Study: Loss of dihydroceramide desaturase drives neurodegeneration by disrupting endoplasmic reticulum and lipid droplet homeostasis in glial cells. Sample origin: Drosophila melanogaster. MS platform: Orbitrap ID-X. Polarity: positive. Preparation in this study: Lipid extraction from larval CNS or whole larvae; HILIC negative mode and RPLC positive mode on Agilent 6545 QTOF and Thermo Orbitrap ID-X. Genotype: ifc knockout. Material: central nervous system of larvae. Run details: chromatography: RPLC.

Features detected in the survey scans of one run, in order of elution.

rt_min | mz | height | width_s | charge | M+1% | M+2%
0.22 | 260.212 | 3.1e5 | 2 | - | - | -
0.22 | 331.286 | 2.6e5 | 2 | - | - | -
0.22 | 234.196 | 2.1e5 | 2 | 1 | 12 | -
0.22 | 288.243 | 1.8e5 | 2 | - | - | -
0.22 | 290.259 | 1.7e5 | 2 | - | - | -
0.22 | 333.301 | 1.6e5 | 2 | - | - | -
0.22 | 303.254 | 1.5e5 | 2 | - | - | -
0.22 | 305.270 | 1.4e5 | 2 | - | - | -
0.22 | 232.181 | 1.4e5 | 2 | - | - | -
0.22 | 329.270 | 1.2e5 | 2 | - | - | -
0.22 | 280.238 | 1.2e5 | 2 | - | - | -
0.22 | 286.228 | 1.1e5 | 2 | - | - | -
0.22 | 223.181 | 1.1e5 | 2 | - | - | -
0.22 | 258.196 | 1.1e5 | 2 | - | - | -
0.22 | 273.207 | 9.5e4 | 2 | - | - | -
0.22 | 217.170 | 9.5e4 | 2 | - | - | -
0.22 | 359.317 | 9.4e4 | 2 | - | - | -
0.22 | 275.223 | 9.3e4 | 2 | - | - | -
0.22 | 204.150 | 9.1e4 | 3 | - | - | -
0.22 | 276.207 | 9.0e4 | 2 | - | - | -
0.22 | 294.254 | 8.6e4 | 2 | - | - | -
0.22 | 304.238 | 8.6e4 | 2 | - | - | -
0.22 | 256.181 | 8.5e4 | 2 | - | - | -
0.22 | 271.192 | 8.3e4 | 2 | - | - | -
0.22 | 301.239 | 8.2e4 | 2 | - | - | -
0.22 | 355.286 | 8.2e4 | 2 | - | - | -
0.22 | 247.192 | 8.1e4 | 3 | - | - | -
0.22 | 744.453 | 8.1e4 | 2 | - | - | -
0.22 | 245.201 | 8.0e4 | 2 | - | - | -
0.22 | 233.165 | 7.9e4 | 2 | - | - | -
0.22 | 289.202 | 7.8e4 | 2 | - | - | -
0.22 | 880.621 | 7.8e4 | 2 | 1 | 53 | -
0.22 | 250.191 | 7.6e4 | 3 | - | - | -
0.22 | 299.223 | 7.5e4 | 2 | - | - | -
0.22 | 398.328 | 7.5e4 | 2 | - | - | -
0.22 | 357.301 | 7.4e4 | 2 | - | - | -
0.22 | 278.223 | 7.0e4 | 2 | - | - | -
0.22 | 319.249 | 6.8e4 | 2 | - | - | -
0.22 | 230.165 | 6.8e4 | 2 | - | - | -
0.22 | 426.359 | 6.5e4 | 2 | - | - | -
0.22 | 342.265 | 6.4e4 | 2 | - | - | -
0.22 | 238.191 | 6.3e4 | 2 | - | - | -
0.22 | 347.281 | 6.3e4 | 2 | - | - | -
0.22 | 237.196 | 6.1e4 | 2 | - | - | -
0.22 | 344.281 | 5.7e4 | 2 | - | - | -
0.22 | 372.312 | 5.7e4 | 2 | - | - | -
0.22 | 370.297 | 5.6e4 | 2 | - | - | -
0.22 | 284.212 | 5.1e4 | 2 | - | - | -
0.22 | 396.312 | 5.0e4 | 2 | - | - | -
0.22 | 306.254 | 5.0e4 | 2 | - | - | -
0.22 | 316.250 | 5.0e4 | 3 | - | - | -
0.22 | 245.176 | 4.9e4 | 2 | - | - | -
0.22 | 274.191 | 4.8e4 | 3 | - | - | -
0.22 | 400.343 | 4.6e4 | 2 | - | - | -
0.22 | 332.245 | 4.5e4 | 3 | - | - | -
0.22 | 346.297 | 4.2e4 | 3 | - | - | -
0.22 | 968.673 | 4.1e4 | 3 | - | - | -
0.22 | 290.234 | 4.0e4 | 2 | - | - | -
0.22 | 330.229 | 4.0e4 | 3 | - | - | -
0.22 | 261.171 | 3.9e4 | 2 | - | - | -
0.23 | 460.269 | 2.8e5 | 2 | - | - | -
0.23 | 616.463 | 2.5e5 | 2 | 1 | 33 | -
0.23 | 224.176 | 2.3e5 | 3 | 1 | 10 | -
0.23 | 277.239 | 2.2e5 | 3 | 1 | 16 | -
0.23 | 660.489 | 2.2e5 | 2 | 1 | 40 | -
0.23 | 761.587 | 2.2e5 | 2 | - | - | -
0.23 | 572.437 | 2.1e5 | 2 | 1 | 33 | -
0.23 | 530.348 | 2.0e5 | 2 | - | - | -
0.23 | 704.516 | 2.0e5 | 2 | 1 | 33 | -
0.23 | 732.552 | 2.0e5 | 2 | - | - | -
0.23 | 748.542 | 1.9e5 | 2 | 1 | 32 | -
0.23 | 212.212 | 1.8e5 | 2 | - | - | -
0.23 | 512.416 | 1.8e5 | 2 | - | - | -
0.23 | 528.411 | 1.8e5 | 2 | 1 | 28 | -
0.23 | 206.165 | 1.7e5 | 3 | - | - | -
0.23 | 484.384 | 1.6e5 | 2 | - | - | -
0.23 | 468.390 | 1.5e5 | 2 | - | - | -
0.23 | 249.207 | 1.5e5 | 3 | - | - | -
0.23 | 496.421 | 1.5e5 | 2 | - | - | -
0.23 | 804.489 | 1.4e5 | 2 | 1 | 38 | -
0.23 | 848.515 | 1.3e5 | 2 | 1 | 41 | -
0.23 | 614.484 | 1.3e5 | 2 | - | - | -
0.23 | 792.568 | 1.3e5 | 2 | 1 | 41 | -
0.23 | 526.431 | 1.3e5 | 2 | - | - | -
0.23 | 570.458 | 1.3e5 | 2 | - | - | -
0.23 | 252.207 | 1.3e5 | 2 | - | - | -
0.23 | 209.165 | 1.2e5 | 2 | - | - | -
0.23 | 540.447 | 1.1e5 | 2 | - | - | -
0.23 | 226.204 | 1.1e5 | 2 | - | - | -
0.23 | 440.358 | 1.1e5 | 2 | - | - | -
0.23 | 556.442 | 1.0e5 | 2 | - | - | -
0.23 | 310.310 | 1.0e5 | 2 | - | - | -
0.23 | 836.594 | 9.9e4 | 2 | 1 | 71 | -
0.23 | 788.479 | 9.8e4 | 2 | - | - | -
0.23 | 760.463 | 9.7e4 | 2 | - | - | -
0.23 | 482.405 | 9.6e4 | 2 | - | - | -
0.23 | 832.505 | 9.4e4 | 2 | - | - | -
0.23 | 600.468 | 9.4e4 | 2 | - | - | -
0.23 | 936.568 | 9.3e4 | 2 | - | - | -
0.23 | 543.341 | 9.2e4 | 3 | - | - | -
